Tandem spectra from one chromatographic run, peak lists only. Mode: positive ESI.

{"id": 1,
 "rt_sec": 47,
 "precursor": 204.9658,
 "mz_array": [188.071,146.057,118.070],
 "intensity_array": [100,12,5]}

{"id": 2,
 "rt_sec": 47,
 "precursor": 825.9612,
 "mz_array": [825.961,315.898,447.922,693.960,821.999,579.934,471.908,552.905,582.970,357.896,572.945,794.847,332.967,245.891],
 "intensity_array": [100,18,17,16,16,16,15,15,14,14,14,14,13,12]}

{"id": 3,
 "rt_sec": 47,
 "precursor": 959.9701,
 "mz_array": [959.968,467.957,958.006,939.757,345.932,356.720,419.022,628.882,694.953,787.104,800.018,859.681,900.384],
 "intensity_array": [100,30,25,23,21,20,20,20,18,15,14,11,5]}

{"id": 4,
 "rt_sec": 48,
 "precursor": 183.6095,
 "mz_array": [159.966,110.073,141.958,116.069,86.098,177.981,110.053,113.963,166.058,172.946,109.960,131.974,97.973,160.967],
 "intensity_array": [100,45,39,37,24,17,12,12,11,11,9,9,9,9]}

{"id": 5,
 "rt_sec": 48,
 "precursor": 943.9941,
 "mz_array": [943.984,902.018,249.060,778.297,455.933,923.002,419.178,677.967,790.746,453.956,211.800,591.830,716.885],
 "intensity_array": [100,5,5,5,4,4,4,4,4,4,3,3,2]}

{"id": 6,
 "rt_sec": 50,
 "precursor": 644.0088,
 "mz_array": [644.000,325.978,527.954,333.163,328.896,472.136,315.181,545.866,557.030],
 "intensity_array": [100,15,15,12,9,8,7,7,4]}

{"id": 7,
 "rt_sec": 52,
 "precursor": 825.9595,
 "mz_array": [825.970,693.948,469.920,245.892,397.025,623.102,622.027,433.928,449.861,580.877,296.068,205.094,711.935,581.927],
 "intensity_array": [100,27,25,23,22,20,17,17,17,16,15,15,14,14]}

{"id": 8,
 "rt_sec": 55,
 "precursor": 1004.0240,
 "mz_array": [943.992,944.990,80.949,923.052,481.172,989.291,943.690,645.669,948.140],
 "intensity_array": [100,52,8,8,8,7,7,6,6]}

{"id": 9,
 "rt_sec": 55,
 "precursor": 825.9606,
 "mz_array": [825.952,205.099,622.032,245.887,281.824,583.924,567.481,256.964,419.923,263.904,821.931,298.960,299.932,253.935],
 "intensity_array": [100,28,23,16,13,13,12,10,10,9,9,9,9,8]}

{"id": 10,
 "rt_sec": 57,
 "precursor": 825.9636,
 "mz_array": [622.029,245.908,469.915,142.061,250.059,264.885,375.916,453.944,581.934,263.899,693.933,377.910,821.996,357.900],
 "intensity_array": [100,87,79,70,62,61,60,51,51,50,49,46,38,37]}

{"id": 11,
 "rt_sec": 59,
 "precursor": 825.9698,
 "mz_array": [825.958,622.021,447.897,693.919,695.935,299.940,205.087,252.932,582.919,789.660,486.057,339.903,357.895,688.224],
 "intensity_array": [100,29,15,14,14,14,13,12,11,10,10,10,10,10]}

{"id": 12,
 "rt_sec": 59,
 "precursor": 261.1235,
 "mz_array": [261.126,243.127,243.174,200.983,138.071,143.996,144.076,185.114],
 "intensity_array": [100,27,20,16,14,14,13,8]}

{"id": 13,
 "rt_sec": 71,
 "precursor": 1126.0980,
 "mz_array": [205.095,188.070,206.101,922.016,189.072,923.975,564.995,923.002,208.092,250.919,611.136,789.969,910.601,379.767],
 "intensity_array": [100,52,42,30,18,11,10,7,7,6,6,5,4,4]}

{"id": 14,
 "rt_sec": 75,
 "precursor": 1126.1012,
 "mz_array": [205.096,188.070,922.009,923.020,189.071,207.104,206.103,789.973,190.084],
 "intensity_array": [100,48,26,12,10,9,7,6,5]}

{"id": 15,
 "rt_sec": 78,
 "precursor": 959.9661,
 "mz_array": [959.962,782.939,466.147,694.980,483.890,957.553,507.032,636.271,706.219,957.941,423.036,957.166,398.061,697.894],
 "intensity_array": [100,25,21,19,16,16,15,15,15,15,12,12,11,11]}

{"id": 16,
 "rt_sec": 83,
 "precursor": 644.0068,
 "mz_array": [644.004,536.932,520.192,319.934,517.020,358.975,581.915,435.041,584.406],
 "intensity_array": [100,29,23,21,20,18,17,16,8]}

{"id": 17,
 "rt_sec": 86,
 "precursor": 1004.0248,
 "mz_array": [943.994,944.998,943.899,946.008,84.081,905.109,688.768,950.473,537.895],
 "intensity_array": [100,39,10,8,8,7,5,5,4]}

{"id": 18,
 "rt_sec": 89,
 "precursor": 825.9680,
 "mz_array": [825.970,245.883,321.915,246.914,337.904,357.901,247.079,444.825,265.865,454.922,370.979,449.960,169.965,465.968],
 "intensity_array": [100,17,17,16,16,15,13,13,11,11,11,11,10,10]}

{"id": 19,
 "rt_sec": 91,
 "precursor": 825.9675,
 "mz_array": [825.963,695.943,283.908,332.950,328.018,244.874,245.890,762.880,347.927,331.978,243.896,469.913,248.008,470.890],
 "intensity_array": [100,16,14,14,13,13,13,13,11,11,11,11,10,9]}

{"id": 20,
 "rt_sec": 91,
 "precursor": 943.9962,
 "mz_array": [943.989,901.823,533.935,652.637,677.966,516.148,696.972,903.007,383.381,539.271,928.535,688.375,329.976],
 "intensity_array": [100,8,7,6,6,4,4,3,3,3,2,2,1]}

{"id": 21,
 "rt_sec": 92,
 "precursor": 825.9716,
 "mz_array": [825.971,581.929,166.027,337.895,236.807,338.897,357.917,339.889,245.912,711.933,650.821,583.922,677.974,723.086],
 "intensity_array": [100,42,16,15,13,13,12,10,10,10,10,10,9,9]}

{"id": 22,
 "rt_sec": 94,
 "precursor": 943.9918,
 "mz_array": [943.987,829.235,474.895,665.229,357.829,680.857,380.240,621.006,686.229,789.990,636.975,772.894,396.823,871.541],
 "intensity_array": [100,5,4,4,4,4,3,3,3,3,2,2,2,2]}

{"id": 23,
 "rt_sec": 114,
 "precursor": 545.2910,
 "mz_array": [283.106,213.083,171.117,409.227,230.114,231.115,542.279,316.190,244.135,284.109,195.069,317.196,506.273,281.146],
 "intensity_array": [100,31,24,20,20,16,15,13,12,12,11,10,10,10]}

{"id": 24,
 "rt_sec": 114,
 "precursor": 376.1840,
 "mz_array": [233.129,116.071,261.113,299.037,225.158,242.184,234.138,233.101,303.996,274.035,279.106,263.106,205.123,279.137],
 "intensity_array": [100,62,24,22,21,20,18,16,16,15,14,13,12,12]}

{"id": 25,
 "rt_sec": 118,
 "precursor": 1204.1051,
 "mz_array": [283.106,943.985,945.000,284.109,279.104,341.107,943.894,284.073,582.793,946.985,265.178,729.903,275.902,533.553],
 "intensity_array": [100,58,24,13,8,7,6,6,5,5,5,5,5,5]}

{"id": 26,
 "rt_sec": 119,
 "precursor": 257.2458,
 "mz_array": [197.130,123.102,243.088,183.146,142.990],
 "intensity_array": [100,92,83,81,62]}

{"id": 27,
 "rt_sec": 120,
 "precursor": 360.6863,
 "mz_array": [333.060,116.068,176.117,110.073,129.102,208.149,227.172,181.059,116.049,331.175,334.051,335.095,340.116,208.104],
 "intensity_array": [100,93,78,63,63,56,55,53,47,43,42,42,41,41]}

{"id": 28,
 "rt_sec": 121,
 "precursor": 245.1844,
 "mz_array": [245.186,86.096,242.063,225.096,200.183,129.912],
 "intensity_array": [100,28,10,7,5,3]}

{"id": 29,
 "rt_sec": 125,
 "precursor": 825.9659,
 "mz_array": [825.959,245.894,229.917,318.921,583.943,581.742,695.948,221.922,659.200,261.921,471.929,713.963,207.089,563.955],
 "intensity_array": [100,14,12,11,11,10,9,9,9,9,9,9,9,8]}

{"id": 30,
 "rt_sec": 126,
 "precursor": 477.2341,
 "mz_array": [229.154,477.236,249.090,157.093,112.040,214.056,185.086,312.183,348.669,251.083,205.026,248.130,220.159,229.112],
 "intensity_array": [100,69,67,13,10,10,10,9,9,9,9,8,8,8]}

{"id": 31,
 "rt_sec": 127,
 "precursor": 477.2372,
 "mz_array": [229.153,477.236,249.090,214.052,150.058,295.128,456.226,263.105,395.215,235.073,284.181,230.146,136.077,157.097],
 "intensity_array": [100,53,47,17,8,7,7,7,7,7,6,6,6,5]}

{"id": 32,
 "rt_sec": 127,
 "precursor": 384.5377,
 "mz_array": [217.119,296.160,314.167,266.119,155.093,315.156,244.161,235.120,267.115,221.100,199.105,84.047,272.164,101.069],
 "intensity_array": [100,64,61,50,37,37,33,30,28,27,26,20,20,20]}

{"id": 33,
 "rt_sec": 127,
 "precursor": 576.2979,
 "mz_array": [314.170,363.178,217.117,266.120,576.301,235.115,364.186,218.117,217.087,391.166,315.168,245.118,350.127,500.227],
 "intensity_array": [100,55,48,44,43,30,30,25,24,23,20,19,19,18]}

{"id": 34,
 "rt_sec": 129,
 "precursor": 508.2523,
 "mz_array": [508.252,227.109,419.202,110.069,437.202,166.060,391.228,266.131,373.193,255.143,444.192,259.132,388.164,197.119],
 "intensity_array": [100,13,7,6,6,6,4,4,4,4,4,4,3,3]}

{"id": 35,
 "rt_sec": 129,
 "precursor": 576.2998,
 "mz_array": [314.171,217.118,235.120,266.123,363.168,500.239,428.218,331.153,252.145,501.233,250.097,221.094,350.135,218.116],
 "intensity_array": [100,48,37,32,19,18,14,13,12,11,10,10,9,9]}

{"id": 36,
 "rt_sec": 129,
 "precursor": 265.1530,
 "mz_array": [265.150,166.082,120.082,177.007,263.140,81.072,121.087,98.979,185.122,95.056,251.161,244.169,166.115],
 "intensity_array": [100,61,21,16,16,15,14,13,12,12,11,10,5]}

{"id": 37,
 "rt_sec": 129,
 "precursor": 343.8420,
 "mz_array": [217.136,244.162,110.070,278.155,245.157,269.134,258.125,140.142,130.045,180.009,231.120,120.078,241.109,130.109],
 "intensity_array": [100,83,70,47,33,32,31,29,28,28,27,26,26,26]}

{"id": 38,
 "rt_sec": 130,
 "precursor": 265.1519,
 "mz_array": [265.154,166.087,255.150,120.081,219.149,247.240,195.968,209.053,180.947,116.063,244.171,197.188],
 "intensity_array": [100,29,17,16,16,15,14,14,10,9,9,7]}

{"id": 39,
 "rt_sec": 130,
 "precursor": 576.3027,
 "mz_array": [314.171,217.116,235.117,266.123,350.149,332.123,576.299,363.177,345.158,315.172,317.166,249.101,226.115,316.181],
 "intensity_array": [100,55,51,44,32,22,22,21,18,17,16,16,15,13]}

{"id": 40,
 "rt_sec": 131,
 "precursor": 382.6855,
 "mz_array": [244.165,259.072,167.079,277.084,195.074,215.136,196.061,217.129,266.122,213.087,185.089,272.159,147.112,235.118],
 "intensity_array": [100,69,58,53,44,38,31,30,27,26,22,19,18,18]}

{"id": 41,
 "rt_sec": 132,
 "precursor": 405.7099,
 "mz_array": [136.072,244.127,292.130,240.131,403.162,239.147,147.047,230.140,388.210,181.104,227.095,404.166,245.125,181.136],
 "intensity_array": [100,76,35,31,31,19,16,13,12,12,11,11,10,10]}

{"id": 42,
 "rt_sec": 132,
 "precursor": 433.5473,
 "mz_array": [217.118,221.103,314.169,413.166,183.146,296.161,294.121,285.097,235.119,388.174,332.136,266.134,237.138,382.186],
 "intensity_array": [100,44,41,35,31,24,24,22,21,19,18,15,14,14]}

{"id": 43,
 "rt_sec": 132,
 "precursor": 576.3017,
 "mz_array": [350.135,314.164,379.191,217.114,315.173,229.150,332.120,428.219,266.130,453.819,267.104,535.137,207.127,359.165],
 "intensity_array": [100,85,33,31,30,27,26,25,24,24,24,24,23,23]}

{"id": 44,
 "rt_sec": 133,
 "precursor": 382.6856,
 "mz_array": [244.165,215.135,259.072,217.130,196.056,277.082,167.078,195.077,147.114,266.129,155.088,356.131,286.181,185.093],
 "intensity_array": [100,64,46,26,21,19,19,17,14,14,13,11,11,8]}

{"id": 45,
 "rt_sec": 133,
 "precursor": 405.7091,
 "mz_array": [244.125,136.075,403.164,404.160,147.073,227.095,405.711,292.120,231.148,359.211,91.052,186.130,245.124,359.705],
 "intensity_array": [100,100,78,45,40,34,21,20,20,19,19,18,17,17]}

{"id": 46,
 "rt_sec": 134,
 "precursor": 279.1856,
 "mz_array": [116.070,230.150,256.168,84.077,270.177,231.152,254.150,129.101,279.186,208.160,277.096,250.152,228.156,86.093],
 "intensity_array": [100,12,9,8,7,7,6,6,6,5,5,5,5,4]}

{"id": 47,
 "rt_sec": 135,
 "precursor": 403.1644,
 "mz_array": [244.126,136.074,292.130,318.680,258.082,181.135,336.206,391.179,157.106,102.056,339.245,397.175,296.126,401.040],
 "intensity_array": [100,91,55,42,39,37,34,34,32,31,31,29,29,28]}

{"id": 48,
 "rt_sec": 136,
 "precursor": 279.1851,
 "mz_array": [116.069,129.099,197.165,256.155,230.151,86.093,195.108,270.182,228.177,183.141,116.943,263.176,181.117,248.180],
 "intensity_array": [100,29,19,16,15,15,13,11,10,9,9,9,8,8]}

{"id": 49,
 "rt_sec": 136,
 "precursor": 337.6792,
 "mz_array": [244.125,143.117,171.115,223.114,233.128,116.069,191.088,121.089,147.108,165.045,262.163,189.118,147.067,236.149],
 "intensity_array": [100,36,25,19,17,16,12,11,10,10,9,8,8,8]}

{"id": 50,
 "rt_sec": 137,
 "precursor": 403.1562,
 "mz_array": [403.154,205.070,171.106,284.203,236.090,273.184,284.145,173.086,229.147,313.255,245.129,258.139,321.200,400.367],
 "intensity_array": [100,7,4,4,4,4,4,4,3,3,3,3,3,2]}

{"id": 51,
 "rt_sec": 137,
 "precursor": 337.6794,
 "mz_array": [171.116,143.115,244.125,116.067,261.121,233.126,300.210,244.097,167.079,120.087,233.156,200.139,130.049,223.102],
 "intensity_array": [100,87,73,52,32,31,29,27,26,23,22,20,20,20]}

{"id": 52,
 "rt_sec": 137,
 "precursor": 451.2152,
 "mz_array": [279.132,280.135,369.200,116.067,240.130,248.150,254.118,223.108,268.123,187.098,449.199,227.120,180.115,171.110],
 "intensity_array": [100,36,19,18,14,14,14,13,12,11,11,11,11,10]}

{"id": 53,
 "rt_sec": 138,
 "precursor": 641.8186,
 "mz_array": [217.118,314.166,217.080,269.106,397.166,363.170,391.180,218.127,235.115,573.311,267.140,641.827,203.113,362.114],
 "intensity_array": [100,82,66,60,56,53,46,43,42,40,33,32,29,28]}

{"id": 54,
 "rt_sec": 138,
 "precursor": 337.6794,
 "mz_array": [244.125,143.116,116.072,171.113,233.128,261.122,172.119,227.102,245.133,261.157,223.104,84.046,299.207,137.081],
 "intensity_array": [100,71,60,39,18,16,13,11,11,10,9,8,7,6]}

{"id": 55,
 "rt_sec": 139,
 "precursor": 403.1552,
 "mz_array": [403.160,186.133,106.048,120.080,173.092,183.057,220.099,262.149,271.163,287.182,169.115,217.139,335.072,306.127],
 "intensity_array": [100,19,16,15,12,12,12,12,11,11,11,11,10,10]}

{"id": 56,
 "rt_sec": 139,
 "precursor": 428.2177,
 "mz_array": [217.115,269.103,110.071,296.163,199.104,314.168,266.125,397.162,235.119,215.137,203.100,363.166,201.110,308.140],
 "intensity_array": [100,72,61,52,51,51,48,43,35,31,29,28,26,25]}

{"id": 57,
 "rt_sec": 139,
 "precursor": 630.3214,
 "mz_array": [630.330,244.129,392.198,415.219,240.133,356.194,369.188,227.107,284.136,315.185,201.084,375.156,421.049,206.052],
 "intensity_array": [100,72,14,11,11,10,9,9,8,7,7,7,7,7]}

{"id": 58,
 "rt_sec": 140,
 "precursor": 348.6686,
 "mz_array": [143.117,245.132,171.112,147.075,181.104,289.214,257.147,169.097,301.116,144.081,318.148,172.112,241.105,249.081],
 "intensity_array": [100,50,46,31,22,21,20,20,20,20,19,18,16,16]}

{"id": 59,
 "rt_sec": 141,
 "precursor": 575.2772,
 "mz_array": [314.172,217.126,575.281,573.309,249.092,235.109,266.125,214.124,554.366,227.106,216.104,258.077,365.128,169.093],
 "intensity_array": [100,60,54,47,35,25,24,24,23,23,22,22,21,21]}

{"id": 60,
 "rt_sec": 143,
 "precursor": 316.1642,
 "mz_array": [272.134,229.152,240.132,213.087,120.079,102.053,200.151,183.122,130.048,227.103,244.139,129.101,273.136,310.157],
 "intensity_array": [100,51,34,27,17,15,14,14,13,12,11,10,8,7]}

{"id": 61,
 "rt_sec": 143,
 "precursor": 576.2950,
 "mz_array": [314.167,574.328,573.316,316.188,445.265,211.138,282.084,217.116,439.106,476.204,345.160,191.124,441.171,235.114],
 "intensity_array": [100,89,78,53,42,38,38,33,32,32,32,30,29,29]}

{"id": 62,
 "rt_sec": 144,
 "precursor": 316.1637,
 "mz_array": [229.153,272.134,229.111,272.100,227.112,241.146,213.086,84.041,183.143,147.074,159.113,158.112,273.130,202.096],
 "intensity_array": [100,93,14,12,12,12,12,11,10,8,8,7,7,7]}

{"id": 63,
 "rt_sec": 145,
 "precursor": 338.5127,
 "mz_array": [244.163,110.072,217.131,266.153,226.155,245.171,313.186,248.151,231.125,130.085,120.080,245.121,249.122,295.186],
 "intensity_array": [100,53,30,19,18,18,16,16,15,13,13,13,12,12]}

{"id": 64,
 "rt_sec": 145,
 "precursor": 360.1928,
 "mz_array": [360.198,229.154,147.113,217.076,167.093,120.084,339.079,194.081,274.132,243.132,149.919,191.008,217.131,245.139],
 "intensity_array": [100,56,24,22,20,19,19,19,18,18,17,17,17,16]}

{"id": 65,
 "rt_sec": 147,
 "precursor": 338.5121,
 "mz_array": [244.165,110.069,147.114,130.085,217.131,245.131,226.153,266.153,235.129,245.163,313.187,209.127,246.124,264.130],
 "intensity_array": [100,22,17,16,14,13,10,10,10,10,9,9,9,9]}

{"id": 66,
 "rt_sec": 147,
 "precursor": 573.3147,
 "mz_array": [573.315,556.287,183.147,226.122,435.191,413.227,276.082,417.211,197.098,556.225,152.080,166.088,447.249,350.195],
 "intensity_array": [100,15,10,10,7,7,7,7,7,6,6,6,6,6]}

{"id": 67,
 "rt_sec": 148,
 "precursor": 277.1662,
 "mz_array": [244.125,130.049,211.141,183.145,120.080,84.042,227.100,197.122,198.112,190.140,169.136,227.075,233.135,212.147],
 "intensity_array": [100,79,79,58,46,38,32,29,26,22,22,22,22,22]}

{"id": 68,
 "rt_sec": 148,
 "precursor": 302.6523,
 "mz_array": [116.068,233.127,261.122,286.129,197.130,227.097,136.069,285.119,169.126,85.086,233.076,102.057,84.044,117.047],
 "intensity_array": [100,49,24,20,16,15,14,14,13,11,10,10,9,9]}

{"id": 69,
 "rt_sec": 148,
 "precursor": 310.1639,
 "mz_array": [244.165,104.051,251.114,217.133,219.142,130.049,120.077,166.083,201.083,138.064,102.050,307.151,147.105,300.156],
 "intensity_array": [100,73,18,13,10,9,8,8,7,7,7,7,7,7]}

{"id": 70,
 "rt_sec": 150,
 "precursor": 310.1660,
 "mz_array": [104.053,244.163,120.081,129.099,217.129,218.138,147.073,245.124,226.155,263.146,110.072,130.049,245.164,205.091],
 "intensity_array": [100,74,14,13,11,10,9,9,8,8,7,7,7,7]}

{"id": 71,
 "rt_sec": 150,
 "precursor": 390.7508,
 "mz_array": [244.127,341.255,147.075,245.131,211.155,129.101,212.157,200.123,115.082,323.243,200.172,342.256,169.133,325.226],
 "intensity_array": [100,29,18,16,11,9,9,9,7,7,7,7,7,6]}

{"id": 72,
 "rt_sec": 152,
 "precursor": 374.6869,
 "mz_array": [244.163,167.080,233.092,185.093,261.087,217.127,243.077,215.082,186.096,227.140,306.115,234.097,245.176,209.125],
 "intensity_array": [100,54,43,26,23,20,14,12,11,10,8,8,8,8]}

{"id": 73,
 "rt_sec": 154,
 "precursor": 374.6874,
 "mz_array": [244.165,167.079,233.095,185.090,243.077,217.134,261.088,245.169,226.152,245.126,340.132,215.083,218.136,234.091],
 "intensity_array": [100,63,29,24,24,23,23,15,15,11,11,9,7,6]}

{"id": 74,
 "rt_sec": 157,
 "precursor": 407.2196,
 "mz_array": [217.114,187.064,401.137,182.092,183.152,268.162,396.144,218.119,211.142,157.132,254.190,213.082,363.200,259.071],
 "intensity_array": [100,23,22,21,17,16,16,15,15,14,14,14,14,13]}

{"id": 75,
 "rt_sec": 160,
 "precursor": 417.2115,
 "mz_array": [417.206,302.146,155.085,120.079,263.144,229.157,213.160,155.058,172.111,245.094,274.143,86.099,147.077,156.085],
 "intensity_array": [100,92,50,43,39,29,28,26,25,22,22,19,18,18]}

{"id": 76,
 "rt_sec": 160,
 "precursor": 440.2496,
 "mz_array": [244.127,440.248,245.129,116.073,225.043,294.182,183.141,147.071,227.097,352.212,217.117,181.131,377.179,409.242],
 "intensity_array": [100,45,23,20,15,14,14,13,13,13,12,12,11,11]}

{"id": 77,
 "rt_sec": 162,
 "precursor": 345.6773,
 "mz_array": [227.176,185.163,199.177,213.148,213.163,244.125,86.096,228.181,229.175,231.165,323.166,187.114,225.111,211.149],
 "intensity_array": [100,64,48,44,34,26,24,23,22,22,18,17,16,15]}

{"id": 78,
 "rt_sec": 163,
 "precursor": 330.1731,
 "mz_array": [245.115,268.168,217.136,116.077,120.081,229.152,246.119,218.134,289.177,149.059,296.224,319.114,328.192,328.215],
 "intensity_array": [100,69,52,40,38,35,34,28,24,23,23,22,21,20]}

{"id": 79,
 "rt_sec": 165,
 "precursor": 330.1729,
 "mz_array": [245.117,268.160,148.057,217.127,227.105,116.073,218.134,143.120,171.113,144.126,246.115,143.103,102.056,279.142],
 "intensity_array": [100,42,38,33,33,22,22,21,17,15,15,15,15,13]}

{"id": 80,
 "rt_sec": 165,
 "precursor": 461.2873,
 "mz_array": [461.284,251.150,223.158,459.190,459.275,459.237,178.137,433.297,110.071,325.199,129.101,253.125,229.159,118.091],
 "intensity_array": [100,94,58,35,32,31,27,21,19,19,18,17,16,14]}

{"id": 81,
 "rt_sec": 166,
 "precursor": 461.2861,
 "mz_array": [461.292,223.150,251.147,263.135,229.155,459.258,433.293,110.072,264.145,138.068,348.200,178.125,197.125,360.185],
 "intensity_array": [100,52,49,44,36,36,31,29,27,20,20,18,15,14]}

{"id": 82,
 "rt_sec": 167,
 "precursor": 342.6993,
 "mz_array": [243.133,230.111,213.086,215.137,133.061,244.137,212.103,231.113,214.089,185.160,213.154,116.068,329.175,87.050],
 "intensity_array": [100,86,61,45,19,17,16,15,13,11,10,10,8,7]}

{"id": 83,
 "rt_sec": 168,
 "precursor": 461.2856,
 "mz_array": [461.288,223.154,251.151,459.249,110.071,169.133,263.138,252.148,229.156,433.294,245.124,348.209,167.079,360.190],
 "intensity_array": [100,57,55,44,42,37,29,28,22,16,14,13,12,11]}

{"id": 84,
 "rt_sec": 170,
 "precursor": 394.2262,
 "mz_array": [120.065,185.122,244.136,201.116,217.130,261.128,101.073,356.215,229.115,262.114,129.096,381.259,214.133,325.150],
 "intensity_array": [100,46,44,29,28,19,19,19,19,17,16,16,16,16]}

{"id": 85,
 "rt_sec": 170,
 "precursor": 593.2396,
 "mz_array": [593.240,221.134,268.120,244.163,246.094,243.143,215.132,230.150,590.295,284.169,349.225,352.055,101.068,185.159],
 "intensity_array": [100,14,13,12,12,11,10,10,10,10,10,10,10,10]}

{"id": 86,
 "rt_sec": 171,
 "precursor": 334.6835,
 "mz_array": [201.122,229.153,249.159,229.115,212.105,167.080,184.107,201.094,263.143,264.136,164.105,195.078,124.075,209.104],
 "intensity_array": [100,32,25,25,24,18,17,16,14,11,9,9,9,8]}

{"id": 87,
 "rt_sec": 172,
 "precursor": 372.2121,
 "mz_array": [183.149,230.109,311.178,186.131,187.105,302.133,244.125,159.106,214.129,213.090,300.194,133.059,302.178,336.227],
 "intensity_array": [100,97,83,70,64,62,60,58,55,44,44,44,43,38]}

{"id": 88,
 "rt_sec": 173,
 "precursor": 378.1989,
 "mz_array": [229.152,244.128,376.219,201.120,278.154,214.132,132.101,212.103,173.130,203.062,310.214,184.156,213.155,263.138],
 "intensity_array": [100,90,79,47,31,30,30,26,25,25,24,21,21,20]}

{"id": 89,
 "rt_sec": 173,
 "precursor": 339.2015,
 "mz_array": [116.071,239.113,240.112,279.143,217.121,331.130,143.117,151.067,264.139,213.152,110.070,158.097,251.152,270.166],
 "intensity_array": [100,48,23,20,18,17,16,16,16,15,13,12,12,12]}

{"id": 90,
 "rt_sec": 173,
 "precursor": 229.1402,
 "mz_array": [229.141,96.022,200.133],
 "intensity_array": [100,13,10]}

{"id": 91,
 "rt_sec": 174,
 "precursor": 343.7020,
 "mz_array": [229.154,214.125,230.156,278.159,169.105,197.105,229.121,310.200,311.183,116.074],
 "intensity_array": [100,14,11,6,6,6,5,5,5,4]}

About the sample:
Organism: Staphylococcus aureus
Mass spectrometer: maXis
Clinical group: atopic dermatitis
Extract: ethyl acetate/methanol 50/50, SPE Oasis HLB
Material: bacterial isolate extract
Project: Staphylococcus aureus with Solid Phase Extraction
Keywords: metabolomics, LC-MS
